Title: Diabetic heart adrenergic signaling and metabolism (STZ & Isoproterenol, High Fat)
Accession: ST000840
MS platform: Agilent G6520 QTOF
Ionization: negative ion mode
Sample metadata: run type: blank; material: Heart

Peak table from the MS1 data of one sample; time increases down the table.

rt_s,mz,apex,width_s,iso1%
651,252.820,2.0e3,5,-
651,374.750,1.9e3,5,-
651,606.577,1.8e3,4,-
651,494.658,1.8e3,4,-
651,488.663,1.8e3,5,-
651,426.692,1.7e3,6,-
651,430.707,1.6e3,4,-
651,204.932,1.5e3,4,-
651,430.947,1.5e3,4,-
651,372.753,1.5e3,4,-
652,425.048,5.4e3,4,-
652,316.792,4.8e3,5,-
652,338.924,4.0e3,5,-
652,316.942,3.9e3,5,-
652,116.021,3.8e3,11,-
652,314.796,3.7e3,4,-
652,260.982,3.2e3,7,-
652,318.938,2.9e3,6,-
652,260.833,2.6e3,5,-
652,372.991,2.5e3,5,-
652,284.869,2.4e3,7,-
652,483.005,2.3e3,4,-
652,370.845,2.3e3,4,-
652,474.695,2.1e3,4,-
652,318.790,2.0e3,5,-
652,450.931,1.6e3,4,-
653,166.940,5.7e3,7,-
653,282.963,5.7e3,6,-
653,144.959,5.5e3,9,-
653,198.882,5.0e3,6,-
653,310.892,4.4e3,4,-
653,103.034,4.3e3,10,-
653,215.043,4.2e3,7,-
653,181.040,4.0e3,9,-
653,476.957,3.8e3,5,-
653,422.902,3.5e3,6,-
653,312.890,3.1e3,6,-
653,302.948,2.9e3,5,-
653,422.753,2.8e3,6,-
653,340.921,2.8e3,6,-
653,368.850,2.2e3,5,-
653,414.744,2.2e3,4,-
653,394.974,2.2e3,4,-
653,395.034,2.1e3,5,-
653,424.900,2.0e3,5,-
653,462.745,2.0e3,5,-
653,265.922,1.9e3,7,-
653,143.044,1.9e3,7,-
653,420.756,1.9e3,7,-
653,504.985,1.9e3,4,-
653,287.045,1.8e3,7,-
653,478.713,1.7e3,4,-
653,478.951,1.5e3,4,-
653,72.988,1.5e3,9,-
654,306.989,5.2e3,6,-
654,216.045,4.5e3,7,-
654,848.572,3.6e3,11,50
654,366.944,3.3e3,5,-
654,210.946,3.2e3,7,-
654,332.874,3.1e3,6,-
654,470.907,2.7e3,4,-
654,874.589,2.7e3,5,-
654,206.980,2.6e3,7,-
654,447.027,2.6e3,6,-
654,283.026,2.3e3,6,-
654,508.755,2.2e3,28,-
654,898.591,2.1e3,11,65
654,364.798,2.1e3,7,-
654,352.048,2.1e3,4,-
654,402.790,2.0e3,8,-
654,252.942,2.0e3,5,-
654,296.830,1.9e3,6,-
654,417.018,1.9e3,6,-
654,374.027,1.8e3,6,-
654,568.704,1.8e3,3,-
654,526.718,1.7e3,6,-
654,297.993,1.5e3,5,-
654,218.977,1.4e3,5,-
655,305.009,6.0e3,9,-
655,150.993,4.8e3,6,-
655,262.018,4.2e3,7,-
655,284.982,3.9e3,5,-
655,386.927,3.4e3,7,-
655,440.979,3.4e3,7,-
655,350.953,3.0e3,5,-
655,388.986,2.8e3,5,-
655,356.999,2.8e3,7,-
655,276.914,2.6e3,5,-
655,468.765,2.6e3,56,-
655,250.956,2.4e3,7,-
655,438.835,2.4e3,6,-
655,576.721,2.3e3,13,-
655,209.962,2.1e3,9,-
655,319.976,2.0e3,4,-
655,965.969,2.0e3,7,-
655,358.903,2.0e3,5,-
655,412.948,1.9e3,4,-
655,200.051,1.9e3,8,-
655,574.726,1.9e3,45,-
655,390.941,1.9e3,4,-
